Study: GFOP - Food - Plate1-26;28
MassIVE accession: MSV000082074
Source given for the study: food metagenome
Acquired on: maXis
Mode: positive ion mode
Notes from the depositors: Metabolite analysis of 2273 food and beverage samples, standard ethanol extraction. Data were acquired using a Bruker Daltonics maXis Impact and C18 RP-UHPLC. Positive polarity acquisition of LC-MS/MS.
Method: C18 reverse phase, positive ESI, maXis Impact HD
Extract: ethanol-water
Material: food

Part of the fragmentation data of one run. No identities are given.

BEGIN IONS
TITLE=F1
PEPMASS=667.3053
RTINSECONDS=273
85.028 6
109.027 10
127.038 23
141.018 10
145.048 14
163.060 6
187.059 20
205.069 13
347.094 10
399.227 7
408.732 5
421.347 6
439.357 6
461.124 5
523.121 10
622.032 100
623.035 14
END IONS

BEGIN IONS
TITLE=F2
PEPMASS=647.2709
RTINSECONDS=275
109.028 15
127.039 24
140.068 12
187.059 25
204.066 25
205.069 24
206.081 12
243.110 19
255.112 12
285.123 100
286.126 21
301.118 20
303.134 67
304.136 14
313.119 13
421.349 15
439.356 22
457.367 12
END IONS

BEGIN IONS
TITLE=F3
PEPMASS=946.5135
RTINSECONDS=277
129.053 15
141.016 43
145.049 13
147.065 24
159.028 28
163.060 35
177.039 16
189.164 11
219.176 12
421.347 85
422.353 19
423.361 82
424.366 26
439.357 100
440.361 37
441.372 45
442.374 33
457.367 26
END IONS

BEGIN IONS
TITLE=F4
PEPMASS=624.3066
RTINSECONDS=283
127.038 3
145.048 4
393.970 2
475.993 2
477.989 4
540.007 12
558.018 4
622.029 100
END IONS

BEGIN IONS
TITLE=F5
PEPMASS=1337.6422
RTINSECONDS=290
105.017 16
127.038 31
145.049 40
147.064 18
169.049 21
187.060 18
231.049 38
247.080 29
249.060 53
359.097 22
377.108 23
395.117 27
423.362 100
424.366 30
439.358 24
441.373 82
442.377 25
599.393 22
END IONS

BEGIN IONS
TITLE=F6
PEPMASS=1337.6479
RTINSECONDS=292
127.038 31
145.048 46
147.064 18
169.047 18
187.060 15
231.050 36
247.081 30
249.060 48
377.108 18
395.118 20
405.351 17
421.346 15
423.363 100
424.366 28
439.356 19
441.373 75
442.377 20
599.396 22
END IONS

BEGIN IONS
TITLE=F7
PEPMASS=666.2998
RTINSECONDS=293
85.028 17
109.027 6
127.038 19
129.053 13
141.017 21
145.049 16
147.065 11
149.128 6
159.029 9
189.164 9
203.179 6
219.170 6
231.175 7
419.329 9
421.345 6
437.342 12
622.027 100
623.028 9
END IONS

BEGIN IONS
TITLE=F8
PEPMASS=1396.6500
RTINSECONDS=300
109.028 2
127.038 8
141.018 3
145.048 3
163.060 7
169.049 15
187.060 7
211.059 5
229.070 41
230.073 4
289.091 100
290.095 12
421.347 8
439.357 15
440.361 5
457.368 13
458.371 4
615.391 3
END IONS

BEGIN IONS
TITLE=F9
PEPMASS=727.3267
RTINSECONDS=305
109.028 97
110.031 10
127.038 33
139.038 19
141.017 25
145.048 14
163.061 18
169.049 100
170.054 9
331.104 14
379.298 9
419.329 11
425.342 13
437.342 44
438.343 16
455.350 40
456.359 13
473.364 22
END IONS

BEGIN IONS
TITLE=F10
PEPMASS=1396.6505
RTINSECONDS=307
109.028 31
127.038 10
141.017 8
163.059 18
169.049 100
170.052 9
229.070 43
289.091 71
290.095 10
421.133 17
421.346 34
422.350 10
439.357 56
440.361 17
457.368 41
458.370 13
597.379 6
615.389 10
END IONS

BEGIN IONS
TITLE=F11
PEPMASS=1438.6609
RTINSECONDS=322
109.028 19
127.038 5
141.017 3
163.059 7
169.049 77
170.052 7
211.059 9
271.081 22
331.102 100
332.105 14
421.347 15
422.351 5
439.358 29
440.361 9
457.368 24
458.372 7
615.389 6
633.401 4
END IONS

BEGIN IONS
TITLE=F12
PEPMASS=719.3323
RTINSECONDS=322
109.028 100
127.038 35
139.038 15
141.018 22
145.049 11
159.028 8
163.059 15
169.049 98
170.052 10
189.163 8
211.059 8
331.102 22
421.347 32
422.349 10
439.357 53
440.361 19
457.367 43
458.371 15
END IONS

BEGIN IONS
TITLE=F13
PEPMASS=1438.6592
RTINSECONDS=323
109.028 20
127.038 5
141.017 4
163.060 8
169.049 79
170.052 7
211.059 9
271.081 22
331.102 100
332.105 15
421.347 16
422.350 5
439.358 30
440.361 9
457.368 24
458.372 7
615.389 6
633.400 4
END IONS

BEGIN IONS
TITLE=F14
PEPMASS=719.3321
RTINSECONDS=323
109.028 100
110.030 7
127.038 32
139.038 12
141.017 25
145.049 9
163.060 15
169.049 89
170.052 9
203.178 6
219.174 7
331.101 17
421.346 29
422.349 11
439.357 42
440.361 17
457.368 35
458.371 12
END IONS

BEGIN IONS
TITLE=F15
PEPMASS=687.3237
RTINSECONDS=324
85.027 10
99.045 8
109.028 18
127.038 100
128.041 10
129.054 16
141.016 32
145.050 19
147.064 15
159.029 8
169.049 41
187.060 51
229.070 88
230.074 14
289.091 26
421.350 9
439.357 12
440.360 8
END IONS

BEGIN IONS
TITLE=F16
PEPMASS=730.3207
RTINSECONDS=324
109.028 100
127.037 23
139.038 14
141.019 36
145.049 16
159.028 9
163.060 24
169.049 95
331.101 41
421.344 17
439.359 27
440.362 9
457.366 17
462.244 14
471.751 9
479.232 10
481.087 19
488.233 13
END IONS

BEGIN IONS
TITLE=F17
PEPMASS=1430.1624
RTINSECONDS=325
109.028 21
127.038 5
141.017 4
163.059 4
169.049 83
170.052 7
211.059 9
271.080 22
331.102 100
332.106 15
421.346 15
422.349 5
439.358 33
440.361 10
457.368 31
458.371 9
615.388 6
981.502 5
END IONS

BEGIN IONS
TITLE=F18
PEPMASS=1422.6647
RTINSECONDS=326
109.028 25
127.038 5
141.017 4
147.064 4
169.049 94
170.052 9
211.060 11
271.081 25
331.102 100
332.105 15
421.346 17
422.349 5
439.357 35
440.360 12
457.368 30
458.372 10
615.390 6
633.400 4
END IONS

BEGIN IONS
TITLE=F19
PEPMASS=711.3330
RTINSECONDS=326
109.027 100
110.031 7
127.038 36
139.038 13
141.017 21
159.028 8
169.048 90
170.053 8
211.059 8
215.179 7
219.174 6
331.102 20
421.345 33
422.352 9
439.358 43
440.361 13
457.367 38
458.374 12
END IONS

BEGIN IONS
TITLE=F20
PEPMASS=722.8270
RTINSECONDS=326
85.027 7
109.028 91
110.030 7
127.038 32
139.038 15
141.017 25
163.060 7
169.049 100
170.051 10
189.162 8
211.058 8
331.100 25
421.346 23
422.352 10
439.357 29
440.361 15
457.366 24
458.365 9
END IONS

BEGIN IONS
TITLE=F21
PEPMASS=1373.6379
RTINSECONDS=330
109.028 34
127.038 32
145.048 15
169.049 100
170.052 9
187.059 10
229.070 63
289.091 63
290.095 8
331.102 9
415.125 9
421.347 25
422.349 9
433.134 23
439.357 34
440.360 11
457.367 9
889.494 8
END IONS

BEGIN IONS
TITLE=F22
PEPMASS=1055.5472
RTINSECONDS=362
127.038 8
141.017 8
145.049 28
163.060 6
177.163 4
203.180 5
217.195 8
365.320 5
405.353 21
406.355 8
423.362 100
424.367 33
425.369 6
441.373 6
567.405 13
568.408 6
581.383 7
599.392 10
END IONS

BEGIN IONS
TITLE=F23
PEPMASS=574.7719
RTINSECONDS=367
123.118 9
127.038 27
135.117 9
175.144 7
203.179 11
217.197 7
261.024 17
279.039 40
335.027 12
395.048 7
425.098 27
481.087 100
482.088 16
541.102 8
559.119 9
563.260 29
563.762 29
564.263 8
END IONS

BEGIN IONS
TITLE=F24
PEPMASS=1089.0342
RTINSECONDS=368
127.040 11
141.016 7
145.049 27
163.059 8
177.163 6
203.177 7
217.194 9
405.354 11
423.363 100
424.365 43
425.374 8
441.370 8
507.131 20
567.405 19
568.402 8
581.386 6
599.392 14
600.393 7
END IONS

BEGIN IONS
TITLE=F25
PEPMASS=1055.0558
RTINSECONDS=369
127.039 10
129.054 8
141.016 7
145.049 41
147.062 9
203.180 7
217.193 12
405.352 23
406.357 9
407.370 6
423.362 100
424.364 40
425.371 10
441.369 9
477.123 7
567.405 15
568.410 9
581.385 6
END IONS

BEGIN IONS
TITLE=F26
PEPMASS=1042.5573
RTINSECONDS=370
127.038 7
129.054 4
141.017 6
145.049 25
147.064 4
203.179 5
217.194 8
365.320 4
405.352 21
406.355 7
423.363 100
424.366 34
425.370 6
441.373 8
567.405 16
568.409 7
581.384 6
599.395 8
END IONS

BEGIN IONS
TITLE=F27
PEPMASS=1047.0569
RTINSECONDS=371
127.039 10
129.054 9
145.049 58
147.064 15
163.058 9
203.179 13
217.194 21
405.353 20
407.367 61
408.371 19
423.361 100
424.366 38
425.376 30
426.380 10
441.375 15
567.404 20
568.406 10
601.410 11
END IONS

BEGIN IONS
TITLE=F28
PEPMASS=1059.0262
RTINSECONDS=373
127.039 10
129.054 12
145.048 36
147.064 14
163.060 9
191.178 9
203.179 9
217.194 15
405.352 16
407.368 50
408.369 26
423.362 100
424.365 41
425.373 13
441.371 10
477.122 19
567.409 15
599.394 13
END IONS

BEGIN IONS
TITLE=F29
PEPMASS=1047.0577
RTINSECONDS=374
129.053 14
141.016 12
145.048 44
147.063 15
163.061 11
189.164 13
201.163 13
217.196 23
405.353 23
406.355 14
407.365 100
408.368 21
423.361 89
424.364 44
425.376 34
441.374 12
567.408 26
601.408 13
END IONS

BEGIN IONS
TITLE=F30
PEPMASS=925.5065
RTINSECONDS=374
127.038 11
141.017 15
145.048 29
159.028 5
163.059 9
189.163 4
201.163 5
203.179 6
217.195 8
365.320 6
405.352 23
406.355 8
423.362 100
424.366 32
425.370 5
441.373 4
567.405 9
599.394 7
END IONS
